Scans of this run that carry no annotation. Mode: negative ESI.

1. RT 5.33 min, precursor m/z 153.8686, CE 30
153.8687 = 10000; 112.0406 = 77; 42.0650 = 70

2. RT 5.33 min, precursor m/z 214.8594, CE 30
214.8593 = 7476; 197.8565 = 7114; 125.8738 = 204; 116.9286 = 1943; 114.9338 = 1279; 59.0137 = 10000

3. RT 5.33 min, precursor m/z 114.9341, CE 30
114.9340 = 10000; 99.9258 = 167; 97.9311 = 212

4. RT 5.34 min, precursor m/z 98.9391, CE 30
98.9391 = 10000; 71.0139 = 148; 55.0189 = 236

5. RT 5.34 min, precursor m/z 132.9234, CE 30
132.9234 = 3450; 115.9207 = 10000; 100.9336 = 2418

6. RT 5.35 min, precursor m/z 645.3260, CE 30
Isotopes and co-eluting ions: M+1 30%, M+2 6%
645.3256 = 10000; 571.2882 = 215; 554.2838 = 184; 553.2781 = 2703; 378.2679 = 350; 171.0063 = 8228; 152.9958 = 3135; 96.9696 = 244; 78.9590 = 1646

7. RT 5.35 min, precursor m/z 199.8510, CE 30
199.8509 = 5000; 164.8362 = 8758; 162.8392 = 10000; 99.9258 = 468

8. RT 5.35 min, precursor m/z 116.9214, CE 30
99.9257 = 10000; 73.0295 = 2575

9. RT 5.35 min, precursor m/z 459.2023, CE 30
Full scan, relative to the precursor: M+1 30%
433.9221 = 9668; 283.5214 = 9058; 169.5528 = 8086; 91.1698 = 10000

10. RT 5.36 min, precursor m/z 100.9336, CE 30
101.0243 = 57; 100.9335 = 10000; 99.9257 = 139

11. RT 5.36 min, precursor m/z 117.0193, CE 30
99.9257 = 10000

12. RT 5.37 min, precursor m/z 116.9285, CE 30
116.9285 = 10000; 99.9258 = 171; 73.0296 = 61

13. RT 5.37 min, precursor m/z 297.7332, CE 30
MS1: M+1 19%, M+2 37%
278.8131 = 208; 185.9468 = 233; 162.8842 = 249; 136.8917 = 3750; 134.8947 = 10000; 116.9285 = 215

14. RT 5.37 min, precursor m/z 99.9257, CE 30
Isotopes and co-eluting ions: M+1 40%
99.9258 = 10000; 83.9314 = 254; 82.0744 = 70; 41.9985 = 79

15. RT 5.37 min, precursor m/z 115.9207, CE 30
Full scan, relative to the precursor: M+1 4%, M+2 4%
115.9207 = 10000; 99.9258 = 498

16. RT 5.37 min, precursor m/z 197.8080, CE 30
197.8080 = 10000; 162.8392 = 7144; 160.8422 = 2825

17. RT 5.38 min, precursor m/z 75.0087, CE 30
75.0087 = 10000; 72.9931 = 201; 47.0139 = 95

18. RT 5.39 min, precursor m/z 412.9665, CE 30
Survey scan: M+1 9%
367.1604 = 1715; 252.1049 = 1672; 208.8249 = 3445; 199.8512 = 2876; 168.9894 = 10000; 116.9282 = 1852; 64.9633 = 1427

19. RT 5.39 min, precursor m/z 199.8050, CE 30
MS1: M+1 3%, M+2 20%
199.8050 = 10000; 164.8362 = 4924; 162.8392 = 5415; 99.9257 = 273

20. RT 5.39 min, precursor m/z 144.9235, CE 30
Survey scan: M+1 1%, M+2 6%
101.9338 = 237; 100.9335 = 10000

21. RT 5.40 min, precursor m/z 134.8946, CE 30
134.8946 = 10000; 117.9181 = 56

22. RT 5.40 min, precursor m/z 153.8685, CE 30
153.8686 = 10000; 144.0807 = 51; 112.0396 = 70; 106.1441 = 66; 82.0299 = 54

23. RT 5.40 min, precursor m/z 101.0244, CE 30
100.9335 = 10000; 99.9259 = 124

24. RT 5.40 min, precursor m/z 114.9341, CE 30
114.9340 = 10000; 99.9257 = 178; 97.9312 = 235

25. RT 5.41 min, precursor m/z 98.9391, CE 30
98.9391 = 10000; 71.0137 = 121; 55.0189 = 223

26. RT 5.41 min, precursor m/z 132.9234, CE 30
132.9234 = 3433; 116.9206 = 263; 115.9207 = 10000; 100.9336 = 2500

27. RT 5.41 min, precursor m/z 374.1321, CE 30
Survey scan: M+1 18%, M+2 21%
374.1324 = 10000; 339.1613 = 294; 338.1555 = 6455; 306.7508 = 871; 294.1644 = 527; 276.0940 = 301; 135.9025 = 2052; 119.9077 = 1750; 118.8998 = 1332; 110.0678 = 256; 103.9126 = 3528; 99.9257 = 1394

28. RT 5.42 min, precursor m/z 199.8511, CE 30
199.8507 = 6569; 164.8361 = 9675; 162.8391 = 10000; 99.9256 = 461

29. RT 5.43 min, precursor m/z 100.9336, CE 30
101.0248 = 57; 100.9335 = 10000; 99.9259 = 130

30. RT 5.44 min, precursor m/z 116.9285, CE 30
116.9286 = 10000; 99.9258 = 209; 73.0294 = 59

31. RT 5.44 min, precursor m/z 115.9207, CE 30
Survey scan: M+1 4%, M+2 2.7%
115.9206 = 10000; 99.9257 = 486

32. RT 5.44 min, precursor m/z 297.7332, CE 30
297.7346 = 353; 197.8564 = 313; 136.8917 = 4089; 134.8946 = 10000

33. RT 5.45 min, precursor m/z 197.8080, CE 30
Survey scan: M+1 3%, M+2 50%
197.8080 = 10000; 162.8391 = 7139; 160.8422 = 2817

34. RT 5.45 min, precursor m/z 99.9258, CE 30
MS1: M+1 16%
99.9258 = 10000; 83.9313 = 224

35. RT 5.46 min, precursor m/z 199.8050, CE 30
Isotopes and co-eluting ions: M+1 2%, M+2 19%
199.8050 = 10000; 164.8361 = 4675; 162.8392 = 5171; 99.9258 = 267

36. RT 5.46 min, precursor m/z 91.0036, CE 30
44.9982 = 10000

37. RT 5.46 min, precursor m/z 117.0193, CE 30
99.9258 = 10000

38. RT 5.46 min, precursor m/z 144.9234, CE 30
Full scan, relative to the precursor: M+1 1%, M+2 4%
101.9337 = 228; 100.9336 = 10000

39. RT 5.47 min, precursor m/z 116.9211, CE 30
99.9258 = 10000

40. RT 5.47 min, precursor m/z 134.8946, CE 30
134.8946 = 10000; 117.9180 = 75

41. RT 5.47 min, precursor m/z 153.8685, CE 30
153.8686 = 10000; 82.0297 = 91

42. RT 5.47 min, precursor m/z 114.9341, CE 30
114.9341 = 10000; 99.9258 = 217; 97.9313 = 236

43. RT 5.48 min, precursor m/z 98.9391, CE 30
98.9391 = 10000; 71.0139 = 139; 55.0189 = 175

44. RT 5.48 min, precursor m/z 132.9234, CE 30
132.9234 = 3376; 116.9205 = 218; 115.9207 = 10000; 100.9336 = 2496

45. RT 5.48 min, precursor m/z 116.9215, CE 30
99.9258 = 10000; 73.0293 = 2752

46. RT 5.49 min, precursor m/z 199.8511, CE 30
199.8508 = 4794; 164.8362 = 8989; 162.8391 = 10000; 99.9257 = 535

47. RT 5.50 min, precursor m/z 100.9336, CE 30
100.9336 = 10000; 99.9257 = 144

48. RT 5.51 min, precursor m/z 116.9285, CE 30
116.9286 = 10000; 99.9258 = 186; 73.0294 = 52

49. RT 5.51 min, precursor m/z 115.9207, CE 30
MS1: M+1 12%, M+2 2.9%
115.9207 = 10000; 99.9258 = 486

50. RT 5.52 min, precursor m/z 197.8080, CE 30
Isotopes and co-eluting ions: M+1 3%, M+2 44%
197.8079 = 10000; 162.8391 = 7275; 160.8422 = 2708

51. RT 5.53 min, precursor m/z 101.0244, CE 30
100.9336 = 10000; 99.9257 = 120

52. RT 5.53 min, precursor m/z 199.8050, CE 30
199.8050 = 10000; 164.8361 = 4592; 162.8391 = 5234; 99.9257 = 284

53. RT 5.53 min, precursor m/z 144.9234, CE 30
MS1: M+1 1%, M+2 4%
100.9336 = 10000

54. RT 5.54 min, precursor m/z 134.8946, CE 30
134.8946 = 10000; 117.9182 = 82

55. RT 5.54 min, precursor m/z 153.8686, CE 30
154.0131 = 65; 153.8686 = 10000

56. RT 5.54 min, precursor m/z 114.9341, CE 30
114.9341 = 10000; 99.9259 = 171; 97.9313 = 271

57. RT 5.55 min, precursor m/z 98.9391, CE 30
98.9391 = 10000; 71.0139 = 131; 55.0190 = 158

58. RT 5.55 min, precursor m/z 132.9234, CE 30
132.9234 = 3582; 116.9203 = 231; 115.9207 = 10000; 100.9336 = 2632

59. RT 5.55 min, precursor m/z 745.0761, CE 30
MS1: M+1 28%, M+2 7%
539.1245 = 514; 519.1208 = 305; 309.2808 = 424; 284.2676 = 831; 283.2645 = 2722; 282.2526 = 516; 281.2484 = 2871; 279.2329 = 9946; 267.2337 = 574; 255.2330 = 10000; 253.2172 = 1140; 152.9957 = 1464; 116.9291 = 495; 100.9338 = 869

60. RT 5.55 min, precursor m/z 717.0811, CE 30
681.6235 = 350; 680.6214 = 730; 460.2858 = 717; 434.2695 = 232; 283.2647 = 249; 282.2520 = 826; 281.2486 = 4370; 256.2363 = 1443; 255.2329 = 10000; 241.2168 = 1140; 152.9958 = 2400; 117.9288 = 221; 116.9285 = 7148; 78.9593 = 272

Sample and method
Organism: Lacticaseibacillus casei
Instrument: Thermo Orbitrap Exploris 120
Method: negative ion mode, reversed phase
Dose: 1.5 mM
Time: 2 hours
Material: bacterial cells
Medium: MRS
Treatment: hydrogen peroxide oxidative stress
Genotype: wild type
Title: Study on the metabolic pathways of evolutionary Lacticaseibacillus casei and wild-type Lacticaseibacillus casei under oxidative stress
